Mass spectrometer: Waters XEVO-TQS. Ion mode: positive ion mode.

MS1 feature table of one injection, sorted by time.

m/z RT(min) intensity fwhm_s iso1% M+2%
124.716 0.63 7.3e6 12 - -
225.958 0.63 5.9e6 8 - -
80.335 0.66 3.7e7 10 - -
457.038 0.66 1.7e7 8 - -
456.974 0.66 1.4e7 10 - -
457.102 0.66 1.4e7 8 - -
456.846 0.66 1.4e7 10 - -
457.230 0.66 1.3e7 8 - -
456.782 0.66 1.3e7 8 - -
457.166 0.66 1.2e7 10 - -
124.588 0.66 1.2e7 10 - -
457.358 0.66 1.1e7 8 - -
124.972 0.66 1.1e7 16 - -
125.100 0.66 9.3e6 20 - -
456.654 0.66 9.1e6 8 - -
456.910 0.70 1.4e7 8 - -
457.422 0.70 1.3e7 8 - -
457.294 0.70 1.3e7 8 - -
456.718 0.70 1.1e7 8 - -
233.962 0.70 5.0e6 12 - -
143.735 0.70 4.6e6 12 - -
177.099 0.73 5.3e6 8 - -
385.137 0.80 6.6e7 8 - -
385.201 0.80 5.9e7 8 - -
384.945 0.80 5.8e7 8 - -
384.817 0.80 5.7e7 8 - -
385.073 0.80 5.6e7 8 - -
385.329 0.80 5.5e7 8 - -
384.881 0.80 5.5e7 8 - -
385.009 0.80 5.4e7 8 - -
385.265 0.80 5.4e7 8 - -
385.393 0.80 5.0e7 8 - -
385.521 0.80 4.7e7 8 - -
384.753 0.80 4.6e7 8 - -
385.457 0.80 4.3e7 8 - -
385.585 0.80 4.1e7 8 - -
385.649 0.80 3.9e7 8 - -
384.689 0.80 3.7e7 8 - -
384.625 0.80 2.7e7 8 - -
385.777 0.80 2.4e7 8 - -
385.713 0.80 2.4e7 10 - -
385.969 0.80 1.1e7 8 - -
83.922 0.80 6.8e6 47 - -
161.346 0.80 5.2e6 35 - -
165.893 0.83 6.0e7 8 - -
166.405 0.83 4.0e7 8 - -
166.341 0.83 3.9e7 8 - -
121.386 0.83 1.6e7 10 - -
121.258 0.83 9.9e6 14 - -
117.223 0.83 9.0e6 35 - -
170.503 0.83 8.9e6 14 - -
74.123 0.83 7.6e6 31 - -
101.917 0.83 7.4e6 47 - -
84.370 0.83 7.0e6 14 - -
145.657 0.83 6.7e6 16 - -
86.868 0.83 6.6e6 45 - -
102.238 0.83 6.5e6 43 - -
160.770 0.83 6.4e6 18 - -
116.967 0.83 6.4e6 18 - -
161.282 0.83 6.2e6 55 - -
87.188 0.83 6.0e6 45 - -
87.316 0.83 5.9e6 27 - -
74.251 0.83 5.9e6 16 - -
74.379 0.83 5.8e6 18 - -
115.942 0.83 5.6e6 20 - -
161.090 0.83 5.4e6 51 - -
120.233 0.87 7.5e7 8 - -
120.169 0.87 7.5e7 8 - -
120.105 0.87 7.2e7 8 - -
120.041 0.87 7.2e7 10 - -
119.913 0.87 7.2e7 8 - -
119.977 0.87 7.1e7 8 - -
119.849 0.87 6.7e7 10 - -
120.361 0.87 6.6e7 8 - -
120.297 0.87 6.6e7 10 - -
119.785 0.87 6.4e7 8 - -
166.021 0.87 6.0e7 8 - -
119.721 0.87 5.6e7 8 - -
120.425 0.87 5.5e7 10 - -
165.957 0.87 5.2e7 8 - -
165.829 0.87 4.9e7 8 - -
119.657 0.87 4.8e7 12 - -
166.085 0.87 4.8e7 8 - -
166.149 0.87 4.8e7 8 - -
165.764 0.87 4.7e7 8 - -
166.213 0.87 4.6e7 8 - -
166.277 0.87 4.1e7 8 - -
165.700 0.87 4.1e7 8 - -
165.636 0.87 3.6e7 8 - -
119.593 0.87 3.6e7 12 - -
120.489 0.87 3.3e7 10 - -
166.469 0.87 3.2e7 8 - -
165.572 0.87 2.7e7 8 - -
119.529 0.87 2.6e7 8 - -
166.533 0.87 2.4e7 8 - -
120.553 0.87 2.0e7 8 - -
165.508 0.87 1.3e7 8 - -
119.465 0.87 1.3e7 10 - -
271.101 0.87 1.3e7 12 - -
271.165 0.87 1.2e7 10 - -
271.037 0.87 1.2e7 12 - -
121.194 0.87 1.2e7 12 - -
271.293 0.87 1.1e7 12 - -
119.272 0.87 1.1e7 10 - -
170.311 0.87 1.1e7 16 - -
270.653 0.87 1.1e7 8 - -
103.262 0.87 1.1e7 8 - -
121.066 0.87 1.1e7 8 - -
121.322 0.87 1.0e7 8 - -
271.485 0.87 1.0e7 12 - -
270.717 0.87 1.0e7 20 - -
102.174 0.87 8.9e6 57 - -
142.263 0.87 8.6e6 10 - -
271.549 0.87 7.5e6 20 - -
102.366 0.87 7.4e6 41 - -
102.302 0.87 7.3e6 41 - -
170.567 0.87 7.1e6 10 - -
101.789 0.87 6.6e6 53 - -
160.706 0.87 6.3e6 24 - -
160.962 0.87 6.1e6 61 - -
73.867 0.87 5.4e6 53 - -
116.135 0.87 5.1e6 31 - -
161.474 0.87 5.0e6 18 - -
136.499 0.90 3.5e7 20 - -
99.868 0.90 2.9e7 10 - -
99.740 0.90 2.8e7 8 - -
169.991 0.90 1.8e7 16 - -
170.055 0.90 1.7e7 14 - -
169.927 0.90 1.7e7 14 - -
170.119 0.90 1.7e7 16 - -
170.375 0.90 1.5e7 14 - -
170.183 0.90 1.5e7 16 - -
170.247 0.90 1.3e7 14 - -
142.070 0.90 1.2e7 8 - -
169.735 0.90 1.2e7 14 - -
169.799 0.90 1.2e7 14 - -
142.391 0.90 1.2e7 10 - -
142.135 0.90 1.1e7 12 - -
142.199 0.90 1.1e7 10 - -
142.006 0.90 1.0e7 10 - -
141.942 0.90 9.5e6 10 - -
142.455 0.90 9.5e6 10 - -
141.814 0.90 9.3e6 10 - -
187.857 0.90 9.0e6 10 - -
141.878 0.90 9.0e6 10 - -
169.607 0.90 8.7e6 18 - -
169.671 0.90 8.6e6 18 - -
187.985 0.90 8.6e6 12 - -
142.327 0.90 8.5e6 10 - -
188.241 0.90 8.4e6 10 - -
188.177 0.90 8.1e6 12 - -
188.369 0.90 8.0e6 10 - -
74.059 0.90 8.0e6 20 - -
187.921 0.90 7.9e6 10 - -
102.046 0.90 7.8e6 53 - -
188.305 0.90 7.8e6 10 - -
130.543 0.90 7.4e6 47 - -
130.479 0.90 7.0e6 47 - -
135.346 0.90 6.6e6 12 - -
160.834 0.90 6.6e6 82 - -
74.315 0.90 5.8e6 18 - -
292.872 0.90 5.8e6 45 - -
170.951 0.90 5.7e6 14 - -
73.739 0.90 5.5e6 22 - -
84.242 0.90 5.2e6 39 - -
100.060 0.93 3.6e7 10 - -
100.124 0.93 3.4e7 10 - -
100.188 0.93 3.2e7 8 - -
100.252 0.93 3.1e7 12 - -
100.316 0.93 3.0e7 8 - -
99.932 0.93 3.0e7 10 - -
99.996 0.93 2.8e7 10 - -
99.804 0.93 2.7e7 12 - -
100.380 0.93 2.7e7 10 - -
99.676 0.93 2.2e7 8 - -
100.445 0.93 1.8e7 8 - -
99.612 0.93 1.7e7 8 - -
267.323 0.93 8.9e6 16 - -
87.060 0.93 8.8e6 16 - -
87.124 0.93 8.3e6 33 - -
73.931 0.93 8.1e6 33 - -
86.996 0.93 8.1e6 22 - -
86.932 0.93 7.1e6 35 - -
184.399 0.93 5.3e6 16 - -
136.115 1.07 1.3e8 16 - -
135.731 1.07 1.3e8 8 - -
135.923 1.07 1.3e8 10 - -
136.051 1.07 1.3e8 10 - -
135.987 1.07 1.3e8 10 - -
268.668 1.07 1.3e8 18 - -
135.859 1.07 1.3e8 16 - -
135.795 1.07 1.3e8 10 - -
136.243 1.07 1.3e8 10 - -
136.179 1.07 1.3e8 10 - -
136.307 1.07 1.2e8 16 - -
135.667 1.07 1.1e8 8 - -
267.515 1.07 1.1e8 12 - -
269.116 1.07 1.0e8 12 - -
268.732 1.07 1.0e8 18 - -
268.796 1.07 1.0e8 16 - -
